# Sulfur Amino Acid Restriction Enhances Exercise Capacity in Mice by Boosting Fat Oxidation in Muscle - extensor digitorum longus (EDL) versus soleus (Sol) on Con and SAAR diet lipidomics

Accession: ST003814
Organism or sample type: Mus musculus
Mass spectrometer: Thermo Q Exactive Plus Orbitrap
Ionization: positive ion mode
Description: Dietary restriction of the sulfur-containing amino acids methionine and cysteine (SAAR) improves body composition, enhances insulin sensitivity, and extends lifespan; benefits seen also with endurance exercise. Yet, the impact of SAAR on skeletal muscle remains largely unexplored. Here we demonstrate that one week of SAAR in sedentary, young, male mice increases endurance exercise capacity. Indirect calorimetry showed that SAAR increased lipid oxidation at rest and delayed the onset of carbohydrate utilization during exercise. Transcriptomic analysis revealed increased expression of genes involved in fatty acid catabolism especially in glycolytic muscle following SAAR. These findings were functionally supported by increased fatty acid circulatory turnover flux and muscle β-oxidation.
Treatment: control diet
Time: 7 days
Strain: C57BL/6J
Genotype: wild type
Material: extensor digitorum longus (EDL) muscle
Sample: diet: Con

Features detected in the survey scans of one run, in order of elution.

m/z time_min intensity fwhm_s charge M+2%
708.612 16.44 6.7e5 21 - -
802.669 16.44 5.5e5 10 1 -
521.529 16.44 5.3e5 25 1 -
790.703 16.44 4.8e5 84 1 -
732.590 16.44 4.1e5 10 1 -
436.342 16.44 3.4e5 56 - -
597.936 16.44 3.1e5 119 - -
602.587 16.44 3.1e5 11 - -
682.598 16.44 2.3e5 15 - -
630.512 16.46 2.8e5 73 - -
860.745 16.46 2.4e5 52 - -
759.672 16.49 1.9e6 73 - -
385.273 16.49 8.7e5 11 1 -
596.598 16.49 8.3e5 11 1 -
564.499 16.49 6.8e5 11 1 -
627.452 16.49 6.0e5 10 1 -
699.603 16.49 4.9e5 120 - -
413.266 16.49 3.1e5 69 - -
782.650 16.49 2.7e5 15 - -
850.632 16.49 2.7e5 7 - -
640.623 16.49 2.3e5 11 - -
841.715 16.51 1.3e6 10 1 -
648.630 16.51 6.9e5 10 1 -
927.797 16.51 2.7e5 8 1 -
720.520 16.51 2.4e5 7 - -
587.457 16.51 2.4e5 7 - -
628.602 16.53 1.1e6 10 1 -
666.640 16.53 8.0e5 11 1 -
537.535 16.53 6.8e5 187 - -
702.649 16.53 5.8e5 56 - -
792.628 16.53 5.2e5 10 1 -
538.556 16.53 4.0e5 28 1 -
668.595 16.53 3.2e5 10 1 -
758.605 16.56 1.1e6 11 1 -
764.639 16.56 1.0e6 15 1 -
621.545 16.56 5.1e5 11 1 -
866.647 16.56 2.3e5 10 - -
807.475 16.58 1.5e6 14 1 -
643.527 16.58 1.4e6 13 1 -
730.352 16.58 1.1e6 10 1 -
691.527 16.58 1.0e6 10 1 -
720.650 16.58 9.3e5 13 1 -
666.603 16.58 7.1e5 15 - -
818.664 16.58 6.3e5 10 1 -
768.650 16.58 6.0e5 10 1 -
714.603 16.58 3.6e5 7 - -
692.703 16.58 3.2e5 11 - -
669.546 16.58 2.9e5 7 - -
939.769 16.58 2.3e5 24 - -
603.535 16.60 1.3e6 13 1 -
680.703 16.60 1.3e6 10 1 -
600.556 16.60 8.1e5 11 1 -
694.719 16.60 7.5e5 10 1 -
848.697 16.60 6.6e5 15 1 -
666.687 16.60 6.4e5 13 1 -
608.598 16.60 5.8e5 10 1 -
668.561 16.60 4.9e5 8 1 -
918.739 16.60 4.4e5 27 - -
848.668 16.60 3.5e5 29 - -
854.708 16.60 3.3e5 11 1 -
808.666 16.60 2.3e5 8 - -
590.587 16.60 2.3e5 7 - -
734.629 16.63 9.5e5 11 1 -
702.568 16.63 9.3e5 10 1 -
722.629 16.63 7.4e5 11 1 -
361.273 16.63 2.7e5 8 - -
709.617 16.63 2.6e5 20 - -
856.679 16.63 2.5e5 14 - -
667.527 16.65 2.1e6 10 1 9
341.305 16.65 1.4e6 11 1 -
947.911 16.65 1.4e6 13 1 20
744.650 16.65 1.1e6 10 1 -
645.545 16.65 1.0e6 10 1 -
690.603 16.65 6.4e5 8 1 -
680.582 16.65 5.1e5 11 - -
938.766 16.65 4.4e5 21 - -
657.507 16.65 3.5e5 11 1 -
756.593 16.65 3.1e5 10 - -
337.273 16.65 2.4e5 7 - -
718.634 16.65 2.2e5 6 - -
644.561 16.67 1.4e6 10 1 -
712.587 16.67 6.6e5 10 1 -
264.268 16.67 6.4e5 21 - -
387.289 16.67 3.4e5 10 - -
850.652 16.67 2.9e5 8 - -
784.622 16.67 2.6e5 13 - -
919.742 16.67 2.5e5 28 - -
790.655 16.70 1.0e6 13 1 -
632.634 16.70 4.4e5 8 1 -
839.696 16.70 4.0e5 11 - -
866.661 16.70 3.9e5 11 1 -
595.650 16.70 3.7e5 10 - -
964.781 16.70 3.6e5 27 1 -
911.802 16.70 3.5e5 10 1 -
650.645 16.70 3.4e5 14 - -
567.477 16.70 3.3e5 10 - -
462.430 16.70 3.0e5 7 - -
776.784 16.70 2.7e5 13 1 -
809.585 16.72 9.7e5 10 1 -
806.621 16.72 9.4e5 13 1 -
719.516 16.72 7.9e5 13 1 -
896.689 16.72 7.8e5 10 1 -
820.636 16.72 6.2e5 11 1 -
910.705 16.72 4.8e5 8 1 -
838.713 16.72 4.5e5 10 1 -
882.673 16.72 3.0e5 8 - -
772.273 16.72 3.0e5 7 - -
826.611 16.72 2.4e5 6 - -
385.329 16.72 2.2e5 115 - -
646.578 16.72 2.2e5 7 - -
871.698 16.74 1.6e6 22 1 -
626.572 16.74 7.8e5 11 1 -
853.692 16.74 4.7e5 10 - -
944.755 16.74 4.5e5 29 1 -
984.906 16.74 4.4e5 10 1 -
668.655 16.74 2.4e5 10 - -
634.613 16.77 8.0e5 17 1 -
934.735 16.77 3.9e5 25 1 -
808.580 16.77 2.8e5 20 - -
693.543 16.77 2.6e5 7 - -
849.672 16.77 2.3e5 28 - -
906.259 16.79 1.9e6 8 1 72
894.739 16.79 6.3e5 21 1 -
774.317 16.79 4.7e5 166 - -
640.551 16.79 3.6e5 10 - -
642.509 16.79 3.2e5 10 - -
616.602 16.79 2.5e5 14 - -
842.708 16.81 1.4e6 10 1 15
748.645 16.81 8.3e5 11 1 -
824.697 16.81 8.2e5 13 1 -
760.645 16.81 7.3e5 11 1 -
706.598 16.81 4.5e5 10 - -
683.522 16.81 2.9e5 10 - -
468.111 16.81 2.9e5 11 - -
874.713 16.84 1.0e6 15 1 -
802.632 16.84 7.9e5 10 1 -
828.649 16.84 7.3e5 14 1 17
864.690 16.84 5.1e5 8 1 -
714.603 16.84 2.4e5 14 - -
479.280 16.86 9.6e5 13 1 -
529.462 16.86 5.0e5 8 1 -
740.640 16.86 5.0e5 13 1 -
540.535 16.86 2.9e5 27 - -
836.695 16.88 1.1e6 8 1 -
706.743 16.88 6.3e5 11 1 -
784.764 16.88 5.5e5 11 1 -
669.543 16.88 3.5e5 8 - -
697.660 16.88 3.1e5 13 1 -
570.545 16.88 3.1e5 8 - -
912.708 16.88 2.9e5 8 1 -
575.501 16.88 2.8e5 6 - -
778.655 16.88 2.4e5 13 - -
644.595 16.91 7.4e5 10 1 -
714.686 16.91 6.7e5 14 1 -
739.413 16.91 3.0e5 8 - -
798.781 16.91 2.6e5 11 1 -
652.588 16.91 2.4e5 11 - -
808.583 16.91 2.3e5 21 - -
537.524 16.91 2.2e5 11 - -
341.305 16.93 1.3e6 13 1 -
255.210 16.93 5.8e5 15 - -
597.545 16.93 5.4e5 10 - -
709.717 16.93 5.1e5 10 1 -
555.535 16.93 4.3e5 8 - -
896.710 16.93 3.8e5 13 1 -
894.695 16.93 3.7e5 10 1 -
920.755 16.95 1.1e6 24 1 -
619.527 16.95 1.1e6 10 1 -
696.650 16.95 8.2e5 10 - -
666.567 16.95 6.5e5 15 1 -
960.750 16.95 5.2e5 21 1 -
642.603 16.95 4.6e5 10 1 -
695.703 16.95 2.5e5 6 - -
360.323 16.95 2.3e5 97 - -
670.611 16.98 1.4e6 10 1 -
746.608 16.98 1.2e6 10 1 -
735.734 16.98 1.0e6 10 1 -
747.734 16.98 8.2e5 8 1 -
721.717 16.98 7.6e5 10 1 -
264.268 16.98 5.8e5 11 - -
690.566 16.98 4.3e5 15 1 -
749.750 16.98 3.7e5 8 1 -
553.575 16.98 2.2e5 8 - -
548.504 17.00 2.1e6 10 1 -
766.655 17.00 1.2e6 11 1 -
826.713 17.00 1.1e6 11 1 19
535.545 17.00 7.3e5 17 1 -
808.702 17.00 4.4e5 14 1 -
698.630 17.00 2.9e5 8 - -
475.414 17.00 2.4e5 7 - -
674.625 17.00 2.3e5 7 - -
937.753 17.00 2.3e5 29 - -
900.729 17.02 1.8e6 13 1 -
858.695 17.02 1.5e6 11 1 15
581.551 17.02 1.1e6 10 1 -
596.561 17.02 5.8e5 10 1 -
786.660 17.02 3.9e5 10 1 -
266.284 17.02 3.4e5 8 - -
848.696 17.02 3.3e5 15 1 -
732.613 17.02 2.3e5 8 - -
933.795 17.02 2.2e5 15 - -
598.577 17.02 2.2e5 14 - -
563.540 17.05 4.6e5 10 1 -
774.661 17.05 4.5e5 10 1 -
722.665 17.05 3.1e5 11 1 -
623.561 17.05 2.2e5 7 - -
763.469 17.07 5.2e5 11 1 -
645.543 17.07 4.6e5 11 1 -
339.289 17.07 3.4e5 14 - -
981.279 17.09 1.2e6 8 1 45
980.278 17.09 1.2e6 8 - -
792.671 17.09 9.5e5 13 1 -
946.770 17.09 9.2e5 25 1 -
605.551 17.09 7.3e5 11 1 -
614.494 17.09 3.1e5 10 1 -
724.645 17.12 2.0e6 10 1 15
710.629 17.12 1.6e6 8 1 -
856.723 17.12 1.2e6 10 1 -
682.599 17.12 1.0e6 7 - -
690.603 17.12 8.8e5 10 1 -
958.807 17.12 8.6e5 17 1 -
843.731 17.12 8.6e5 11 1 -
659.522 17.12 6.8e5 10 1 -
881.684 17.12 5.9e5 14 1 -
381.300 17.12 3.4e5 13 - -
549.488 17.12 3.4e5 10 - -
878.705 17.12 2.8e5 7 - -
838.712 17.12 2.5e5 10 1 -
696.614 17.12 2.2e5 6 - -
726.624 17.12 2.2e5 7 - -
670.577 17.14 1.3e6 10 1 -
501.430 17.14 1.3e6 10 1 -
566.587 17.14 4.9e5 24 1 -
738.662 17.14 4.5e5 10 1 -
385.273 17.14 3.5e5 7 - -
624.629 17.14 3.2e5 11 1 -
383.315 17.14 2.8e5 18 - -
549.560 17.16 5.1e5 20 1 -
896.755 17.16 3.5e5 24 1 -
668.654 17.16 3.3e5 10 - -
592.509 17.16 2.7e5 17 - -
786.638 17.16 2.4e5 7 - -
926.744 17.19 2.1e6 14 1 -
666.603 17.19 1.3e6 13 - -
655.484 17.19 6.3e5 8 1 -
846.694 17.21 7.9e5 11 1 -
728.582 17.21 7.2e5 10 1 -
730.598 17.21 5.9e5 20 1 -
714.603 17.21 2.3e5 6 - -
621.628 17.21 2.2e5 8 - -
618.618 17.23 2.1e6 10 1 9
835.506 17.23 9.2e5 15 1 -
795.628 17.23 7.9e5 8 1 -
758.383 17.23 7.5e5 11 1 -
600.478 17.23 7.0e5 28 1 -
586.462 17.23 6.9e5 11 1 -
962.765 17.23 4.9e5 25 1 -
723.733 17.23 3.6e5 8 - -
658.611 17.23 3.4e5 7 - -
547.345 17.23 3.3e5 8 - -
995.911 17.23 2.6e5 11 1 -
747.469 17.23 2.6e5 7 - -
628.587 17.23 2.5e5 13 - -
642.567 17.26 2.4e5 13 - -
864.729 17.26 2.4e5 18 1 -
718.598 17.28 5.7e5 10 1 -
840.728 17.28 5.7e5 8 1 -
536.576 17.30 1.4e6 8 1 -
708.613 17.30 1.1e6 10 1 -
922.771 17.30 1.0e6 24 1 23
685.538 17.30 7.6e5 13 1 -
894.692 17.30 7.0e5 11 1 -
907.699 17.30 6.3e5 14 1 24
702.648 17.30 5.2e5 20 - -
672.593 17.30 3.3e5 15 1 -
722.629 17.30 2.5e5 8 - -
806.686 17.30 2.5e5 24 - -
818.832 17.30 2.2e5 11 1 -
984.823 17.33 8.1e5 20 - -
854.642 17.33 3.6e5 7 1 -
623.681 17.33 3.2e5 8 - -
571.354 17.33 2.9e5 7 - -
752.640 17.33 2.6e5 14 - -
837.615 17.35 1.1e6 8 1 22
924.720 17.35 1.1e6 10 1 -
938.736 17.35 6.7e5 10 1 -
910.704 17.35 4.6e5 8 1 -
954.730 17.35 4.0e5 7 1 -
407.315 17.35 2.6e5 10 - -
950.744 17.35 2.6e5 32 1 -
898.726 17.37 7.0e5 21 1 -
830.663 17.40 2.0e6 11 1 15
668.583 17.40 1.5e6 10 1 -
692.582 17.40 1.3e6 14 1 -
575.465 17.40 3.0e5 29 - -
938.765 17.40 2.9e5 17 1 -
851.615 17.40 2.2e5 8 - -
948.786 17.42 1.2e6 21 1 -
985.826 17.42 5.7e5 20 - -
890.745 17.42 5.1e5 15 1 -
860.677 17.42 4.3e5 17 1 -
565.603 17.42 3.5e5 7 - -
832.701 17.42 3.2e5 24 1 -
972.823 17.42 2.9e5 18 1 -
778.655 17.42 2.4e5 10 - -
788.677 17.44 1.5e6 11 1 -
886.749 17.44 1.4e6 20 1 -
934.805 17.44 8.1e5 20 - -
734.629 17.44 7.3e5 10 1 -
790.690 17.44 6.7e5 7 1 -
933.715 17.44 5.7e5 14 1 -
810.718 17.44 5.5e5 13 1 -
490.462 17.44 5.4e5 8 - -
711.552 17.44 3.6e5 11 1 -
526.316 17.44 3.5e5 163 - -
638.644 17.44 3.3e5 15 1 -
598.540 17.44 2.6e5 11 - -
574.462 17.47 6.4e5 28 - -
956.791 17.47 6.1e5 14 1 -
998.838 17.47 2.8e5 10 - -
908.784 17.47 2.6e5 20 - -
808.579 17.47 2.5e5 21 - -
568.566 17.47 2.3e5 28 - -
836.734 17.49 1.7e6 27 1 -
948.822 17.49 8.5e5 13 1 -
748.790 17.49 4.8e5 11 1 -
964.781 17.49 3.3e5 18 1 -
670.541 17.49 2.6e5 7 - -
960.822 17.51 1.9e6 17 1 -
313.273 17.51 1.1e6 10 1 -
883.699 17.51 6.9e5 13 1 -
672.627 17.51 5.0e5 8 - -
268.299 17.51 3.6e5 7 - -
795.629 17.51 3.6e5 8 1 -
843.707 17.51 3.4e5 11 1 -
501.430 17.51 2.8e5 8 - -
598.577 17.51 2.6e5 11 - -
590.493 17.54 1.1e6 27 1 -
737.749 17.54 9.9e5 8 1 -
827.712 17.54 5.5e5 14 1 -
723.733 17.54 5.2e5 8 - -
583.566 17.54 5.1e5 7 - -
751.765 17.54 4.3e5 10 - -
749.749 17.54 3.9e5 8 - -
565.555 17.54 3.2e5 8 - -
767.443 17.54 3.2e5 15 - -
343.055 17.54 3.0e5 7 - -
264.268 17.54 2.4e5 6 - -
724.488 17.56 1.8e6 8 1 -
623.368 17.56 1.4e6 10 1 -
684.612 17.56 7.0e5 108 - -
682.429 17.56 5.7e5 8 - -
916.760 17.56 4.5e5 14 1 -
738.504 17.56 4.2e5 8 - -
802.692 17.56 4.1e5 10 1 -
724.681 17.56 3.6e5 8 - -
814.690 17.56 3.0e5 10 - -
701.413 17.56 2.5e5 7 - -
634.650 17.56 2.4e5 8 - -
768.515 17.56 2.3e5 6 - -
316.284 17.56 2.2e5 106 - -
912.765 17.58 1.3e6 20 1 -
341.305 17.58 4.5e5 11 - -
647.558 17.58 3.6e5 8 - -
726.660 17.61 1.5e6 10 1 13
824.655 17.61 1.4e6 13 1 -
712.645 17.61 9.6e5 8 - -
886.726 17.61 9.0e5 11 1 22
648.608 17.61 7.6e5 7 1 -
858.718 17.61 5.9e5 18 1 -
740.677 17.61 4.8e5 8 - -
563.576 17.61 4.3e5 20 1 -
808.583 17.61 3.3e5 31 - -
976.817 17.61 2.6e5 24 1 -
812.734 17.61 2.5e5 21 - -
974.838 17.63 1.3e6 13 1 -
580.602 17.63 4.4e5 24 1 -
946.807 17.63 2.6e5 15 - -
866.746 17.63 2.4e5 14 - -
551.504 17.63 2.4e5 7 - -
909.715 17.65 1.5e6 15 1 -
588.477 17.65 1.4e6 18 1 -
271.242 17.65 1.2e6 38 - -
834.718 17.65 8.8e5 24 1 -
791.499 17.65 4.8e5 10 - -
383.315 17.65 4.0e5 14 - -
870.726 17.65 3.9e5 15 - -
932.826 17.65 2.6e5 20 - -
945.790 17.65 2.3e5 15 - -
720.613 17.68 1.5e6 8 1 -
710.629 17.68 1.3e6 8 1 -
952.760 17.68 6.9e5 32 1 -
549.488 17.68 4.5e5 13 1 -
854.746 17.70 1.5e6 11 1 -
687.553 17.70 6.5e5 10 1 -
409.331 17.70 6.3e5 13 - -
652.660 17.70 4.9e5 10 1 -
754.656 17.70 4.0e5 11 1 -
724.645 17.70 3.3e5 10 - -
821.722 17.70 2.9e5 7 - -
